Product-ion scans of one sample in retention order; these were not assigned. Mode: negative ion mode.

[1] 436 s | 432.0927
strong (>30%): 96.9595
weak (<5%): 78.9567 79.9600 134.0468 158.9271 334.0534

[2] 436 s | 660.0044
strong (>30%): 540.0551 660.0119
medium (5-30%): 346.0499 408.0110 448.0003 558.0679 580.0522
weak (<5%): 78.9592 96.9581 272.9593 312.9308 328.0352 328.0454 330.9608 392.9007 402.9943 426.0098 490.0049

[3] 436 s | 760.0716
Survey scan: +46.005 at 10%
strong (>30%): 540.0518 558.0612
weak (<5%): 328.0403 346.0551 426.0185 541.0547 559.0608 638.0155

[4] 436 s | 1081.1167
strong (>30%): 540.0518 1081.1271
medium (5-30%): 558.0712
weak (<5%): 522.0295 541.0449 734.0585 869.1034 1063.0919 1077.7017

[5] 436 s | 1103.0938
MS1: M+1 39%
strong (>30%): 540.0453 1085.0902
medium (5-30%): 522.0263 541.0449 558.0612 756.0077 756.0386 891.1004 1081.1040 1081.1410 1085.0486 1099.5750 1099.5981
weak (<5%): 328.0352 456.7448 522.0745 642.0039 755.9845

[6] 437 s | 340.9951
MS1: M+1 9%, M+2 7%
strong (>30%): 96.9609
weak (<5%): 79.9575

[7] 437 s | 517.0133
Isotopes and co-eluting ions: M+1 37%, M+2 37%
strong (>30%): 158.9236 254.9478 272.9570 384.9836 402.9999 499.0069
medium (5-30%): 78.9604 96.9567 96.9692 111.0137 111.0196 192.9753 192.9851 305.0125 305.0199 323.0232 419.0403 419.0634

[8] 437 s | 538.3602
strong (>30%): 78.9567 96.9581 158.9218 192.9734 282.0434 300.0366 317.9670 335.9849 361.9911 384.9753 385.0002 402.9802 517.0077

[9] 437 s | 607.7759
strong (>30%): 282.0363 364.0097 384.9836 385.9851 386.9906 404.9995
medium (5-30%): 78.9580 176.9366 272.9547 283.0424 284.0433 300.0488 323.0257 325.0365 362.0018 362.9997 402.9915 403.9822

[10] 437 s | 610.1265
strong (>30%): 608.0754
medium (5-30%): 282.0410 384.9919 385.9906 386.9989 404.9995 607.0710
weak (<5%): 158.9289 274.9548 283.0471 284.0457 323.0257 324.0265 325.0340 362.0045 363.0024 388.9972 404.9854

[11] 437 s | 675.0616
strong (>30%): 254.9433 272.9616 328.0276 346.0577 408.0054 464.9495 480.9953 481.0107 482.9480 499.0132 540.0388 560.9728 578.9800 608.0893 620.0148
medium (5-30%): 158.9200 192.9890 328.0479

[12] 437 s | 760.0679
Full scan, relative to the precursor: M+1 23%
strong (>30%): 558.0612
medium (5-30%): 540.0485
weak (<5%): 346.0499 559.0608 638.0261

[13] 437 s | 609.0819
strong (>30%): 609.0771
medium (5-30%): 384.9807 385.9877 386.9822 387.9918 402.9886 404.9938
weak (<5%): 158.9218 254.9454 272.9569 282.0433 283.0400 284.0408 285.0411 361.9991 364.0069 365.0103 406.0011

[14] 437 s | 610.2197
strong (>30%): 384.9753 385.9767 386.9850 387.9890 388.9832 406.0039 606.0811
medium (5-30%): 78.9592 274.9640 282.0409 283.0447 284.0479 285.0482 303.0573 362.0044 365.0103 366.0042 402.9886

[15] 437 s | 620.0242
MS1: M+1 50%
strong (>30%): 620.0216
medium (5-30%): 78.9604 96.9719 158.9253 272.9592 290.9691 379.9985 403.0027 408.0024 426.0271 522.0294 540.0255 540.0549 609.0840 610.0728 610.1074
weak (<5%): 176.9365 222.9223

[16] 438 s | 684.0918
strong (>30%): 282.0385 382.9955 444.9480 648.0276 666.0468
medium (5-30%): 300.0438 323.0231 360.0154 364.9834 378.0207 400.9996 462.9639 480.9675 526.1178 550.0504 562.0314 630.0122 649.0403

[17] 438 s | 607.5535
strong (>30%): 78.9592 272.9569 282.0385 283.0400 362.0044 364.0096 384.9807 385.9850 386.9850 404.9994
medium (5-30%): 158.9235 176.9346 284.0408 300.0438 323.0306 363.0077 402.9942 403.9962

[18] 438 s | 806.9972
strong (>30%): 402.9914
weak (<5%): 482.9572

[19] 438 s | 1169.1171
strong (>30%): 809.1443 1169.1105
medium (5-30%): 402.9886 606.0742 810.1678
weak (<5%): 384.9697 403.9934 404.9909 526.0888 966.0289 966.0594 1151.0535 1151.1250

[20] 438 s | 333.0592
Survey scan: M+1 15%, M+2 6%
strong (>30%): 78.9617 152.9996 241.0133 333.0602
medium (5-30%): 96.9719 171.0115
weak (<5%): 259.0247

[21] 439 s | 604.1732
strong (>30%): 158.9271 272.9569 328.0402 346.0602 402.9886 408.0052 426.0242 540.0516
medium (5-30%): 78.9604 96.9692 134.0484 282.0409 305.0149 380.0040 384.9807
weak (<5%): 111.0195 174.9738 174.9869

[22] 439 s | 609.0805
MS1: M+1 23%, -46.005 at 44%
strong (>30%): 606.0776 609.0771
medium (5-30%): 282.0385 362.0071 384.9835 402.9970
weak (<5%): 272.9569 300.0487 323.0281 385.9850 386.9850 387.9890

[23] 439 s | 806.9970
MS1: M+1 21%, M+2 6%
strong (>30%): 402.9914
weak (<5%): 482.9572

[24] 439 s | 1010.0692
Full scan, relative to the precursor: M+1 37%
strong (>30%): 606.0742
medium (5-30%): 809.1563 1010.0660
weak (<5%): 402.9914 607.0847 806.9914

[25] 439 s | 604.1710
strong (>30%): 158.9271 380.0040 402.9914
medium (5-30%): 78.9629 96.9664 111.0195 176.9365 272.9592 282.0362 300.0414 305.0051 359.9727 361.9964 384.9863 403.9962 486.0284 494.0316
weak (<5%): 174.9757

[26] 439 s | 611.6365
strong (>30%): 606.0707
medium (5-30%): 282.0362 323.0256 362.0071 384.9807
weak (<5%): 402.9942

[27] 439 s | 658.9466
strong (>30%): 606.0638
medium (5-30%): 158.9235 238.8890 334.9219 362.0071 384.9863 464.9433 480.9983 481.0168 499.0193 560.9793 562.9113 562.9379 578.9832 658.9544
weak (<5%): 272.9476 323.0332 402.9857

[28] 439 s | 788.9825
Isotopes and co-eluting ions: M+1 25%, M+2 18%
strong (>30%): 464.9493 788.9750
medium (5-30%): 384.9780 402.9914 482.9479 691.0081
weak (<5%): 158.9235 176.9346 272.9522 444.9539 465.9376 606.0534 629.0638 648.0312 684.0262 684.0520 709.0049 709.0236

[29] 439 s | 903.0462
strong (>30%): 402.9942 499.0162
medium (5-30%): 384.9725 464.9493 482.9540 578.9764 788.9789
weak (<5%): 238.8846 403.9934 499.9991 500.0369 606.0638 629.0321 684.0410 684.0630 691.0154 789.0144

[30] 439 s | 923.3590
strong (>30%): 923.3489
medium (5-30%): 402.9801 403.0083 498.9974 808.3331 905.3594
weak (<5%): 464.9281 464.9463 540.0353 578.9764 606.0776 608.0545 609.0736 639.0166 788.9868 801.1423 906.3278 906.3574

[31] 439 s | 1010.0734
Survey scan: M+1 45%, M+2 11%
strong (>30%): 606.0707
medium (5-30%): 806.9954 1010.0750
weak (<5%): 402.9942 607.0778

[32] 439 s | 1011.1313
strong (>30%): 606.0707 607.0674
medium (5-30%): 402.9942 608.0753 806.9914 807.9776
weak (<5%): 403.9877

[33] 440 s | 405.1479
strong (>30%): 78.9592 80.9632 111.0210 158.9270 160.9297 274.9640 386.9932
medium (5-30%): 96.9705 100.0385 112.0271 113.0242 194.9930 272.9522 307.0157 323.0280 325.0287 384.9807
weak (<5%): 119.0357

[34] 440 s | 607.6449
strong (>30%): 282.0385 384.9834 385.9849 386.9876 404.9993
medium (5-30%): 78.9604 158.9253 176.9365 272.9568 283.0399 284.0455 323.0280 325.0363 361.9990 363.0049 364.0122 402.9885 403.9933

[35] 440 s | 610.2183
strong (>30%): 608.0751
medium (5-30%): 78.9617 158.9270 272.9568 282.0338 283.0376 284.0408 323.0280 362.0043 364.0095 384.9779 385.9904 386.9849 388.9859 402.9856 404.9937 606.0671 607.0707

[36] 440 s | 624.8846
strong (>30%): 606.0809 608.0786 610.0900
medium (5-30%): 238.8889 282.0338 300.8524 323.0154 384.9862 385.9849 402.9885 405.0050 459.9695 464.9371 526.9108 528.9998 544.9246 607.0673 624.8803

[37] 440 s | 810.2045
strong (>30%): 402.9941 403.9876 404.9937 406.0038 606.0706 607.0707
medium (5-30%): 78.9592 384.9807 385.9821 486.1119 503.1302 504.1266 526.1016 527.1044 527.1238 608.0890 807.5900
weak (<5%): 158.9235

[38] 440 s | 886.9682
strong (>30%): 482.9570
medium (5-30%): 607.0707 810.1477 886.9773
weak (<5%): 158.9323 402.9772 403.9961 404.9965 483.9550 606.0533 606.0844 811.1318

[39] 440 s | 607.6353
strong (>30%): 282.0385 364.0068 384.9807 385.9849 386.9876 404.9937
medium (5-30%): 78.9592 158.9253 272.9545 283.0423 284.0408 323.0255 324.0340 325.0313 362.0043 363.0076 402.9913 403.9961

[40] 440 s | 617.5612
strong (>30%): 608.0717
medium (5-30%): 272.9592 282.0361 384.9779 385.9793 386.9821 607.0707
weak (<5%): 78.9592 158.9217 176.9402 283.0541 284.0479 324.0314 361.9990 363.0049 363.9988 403.9848 405.0078

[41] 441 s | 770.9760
strong (>30%): 384.9807 464.9583 709.0272
medium (5-30%): 78.9629 158.9270 272.9615 402.9913 446.9419 526.9012 611.0413 629.0461 691.0005 710.0078 710.0303
weak (<5%): 305.0124 323.0230 366.9698 385.9738

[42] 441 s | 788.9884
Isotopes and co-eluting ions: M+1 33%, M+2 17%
strong (>30%): 464.9492 788.9866
medium (5-30%): 384.9807 482.9570 629.0531 691.0005 709.0085
weak (<5%): 402.9913 465.9496 770.9628

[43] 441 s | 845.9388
strong (>30%): 238.8954
medium (5-30%): 384.9834 441.9623 464.9492 606.0706 642.8868 788.9945

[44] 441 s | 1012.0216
strong (>30%): 606.0671 607.0776 608.0751
medium (5-30%): 402.9885 809.0002
weak (<5%): 238.8976 403.9848 404.0017 405.0022 807.9894 809.1441 1012.0093

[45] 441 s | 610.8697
strong (>30%): 78.9592 111.0254 158.9270 272.9545 305.0148 384.9806 402.9856 402.9969 410.9822 499.0066 607.0672
medium (5-30%): 254.9409 282.0385 283.0399 323.0154 323.0331 364.0041 365.0101

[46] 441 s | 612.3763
strong (>30%): 327.0483 369.0049 384.9889 388.9942 402.9884 409.0020

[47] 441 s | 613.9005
strong (>30%): 323.0305 410.9850 516.0717
medium (5-30%): 78.9567 158.9270 402.9969 534.0858

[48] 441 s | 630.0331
strong (>30%): 323.0280 324.0263 384.9889 385.9821 402.9884 403.9989 425.9863 426.9875 496.0198 497.0154 518.0399 587.0238 587.0511 613.0783
medium (5-30%): 78.9567 158.9182 198.9151 282.0385

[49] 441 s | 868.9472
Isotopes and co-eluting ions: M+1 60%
strong (>30%): 238.8911 464.9431 544.9049
medium (5-30%): 482.9724 690.9820 691.0079 709.0046 709.0308 770.9197 770.9627 770.9900 788.9708
weak (<5%): 158.9270 384.9834 463.4869 465.9617 482.9292 562.9277

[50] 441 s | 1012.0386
strong (>30%): 606.0636 607.0776 608.0716
medium (5-30%): 402.9969 809.0042 809.1600
weak (<5%): 403.9989 405.0049 609.0699 806.9752 807.9893

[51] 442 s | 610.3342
strong (>30%): 158.9270 384.9751 402.9940
medium (5-30%): 78.9629 176.9365 272.9498 282.0361 284.0407 323.0280 364.0068 366.0068 386.9765 387.9833 388.9915 403.9904 404.9937 482.9570 606.0706

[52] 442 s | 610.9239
strong (>30%): 78.9567 282.0338 323.0280 384.9834 384.9999 387.0014 387.9861 388.9942 402.9940 406.0009 606.0636 607.0880
medium (5-30%): 323.0128 324.0238 324.0339 325.0414 364.0068 364.9994

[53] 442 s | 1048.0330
strong (>30%): 606.0844 844.9283
medium (5-30%): 238.8932 402.9828 402.9940 482.9724 600.8721 606.0325 607.0741 608.0647 610.0552 611.0724 642.8939 643.8812 643.9097 723.9777 746.9476 845.9334

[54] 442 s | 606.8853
strong (>30%): 362.0016 384.9806 385.9848 402.9940 403.9960
medium (5-30%): 78.9591 96.9705 158.9252 176.9364 272.9568 282.0384 283.0422 300.0486 301.0497 323.0255 324.0288 363.0048
weak (<5%): 273.9606

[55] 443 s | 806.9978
strong (>30%): 402.9912
weak (<5%): 482.9538 806.9910

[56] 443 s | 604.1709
strong (>30%): 158.9252 380.0121 384.9833 402.9940
medium (5-30%): 78.9579 176.9308 272.9521 280.0174 282.0361 305.0221 359.9859 381.0098 464.9552
weak (<5%): 111.0195 272.9707 298.0342 305.0049 362.0123

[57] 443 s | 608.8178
strong (>30%): 606.0704
medium (5-30%): 282.0384 323.0255 362.0042 384.9861 402.9912
weak (<5%): 272.9521 300.0510 386.9875 607.0810

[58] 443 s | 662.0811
strong (>30%): 540.0416
medium (5-30%): 272.9614 328.0375 402.9912 426.0182 541.0511
weak (<5%): 78.9629 158.9341 211.0018 296.9969 323.0280 346.0549 384.9778 407.9994 408.0221 606.0601 609.0664

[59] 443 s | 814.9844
strong (>30%): 384.9723 490.9443 709.0158 814.9860
medium (5-30%): 272.9591 305.0172 402.9827 464.9522 490.9069 540.0743 629.0635 710.0039 710.0488
weak (<5%): 403.0138 464.9340 540.0318 611.0203 613.0609

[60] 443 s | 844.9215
strong (>30%): 238.8758 238.8975 384.9861 441.9681 540.0482 709.0158 709.0495 814.9660 844.9283
medium (5-30%): 402.9714 441.9415 490.9287 490.9567 520.9061 600.8514 606.0878 642.8725 642.8939

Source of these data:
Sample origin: Homo sapiens
Mass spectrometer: ABI Sciex 6600 TripleTOF
Sample: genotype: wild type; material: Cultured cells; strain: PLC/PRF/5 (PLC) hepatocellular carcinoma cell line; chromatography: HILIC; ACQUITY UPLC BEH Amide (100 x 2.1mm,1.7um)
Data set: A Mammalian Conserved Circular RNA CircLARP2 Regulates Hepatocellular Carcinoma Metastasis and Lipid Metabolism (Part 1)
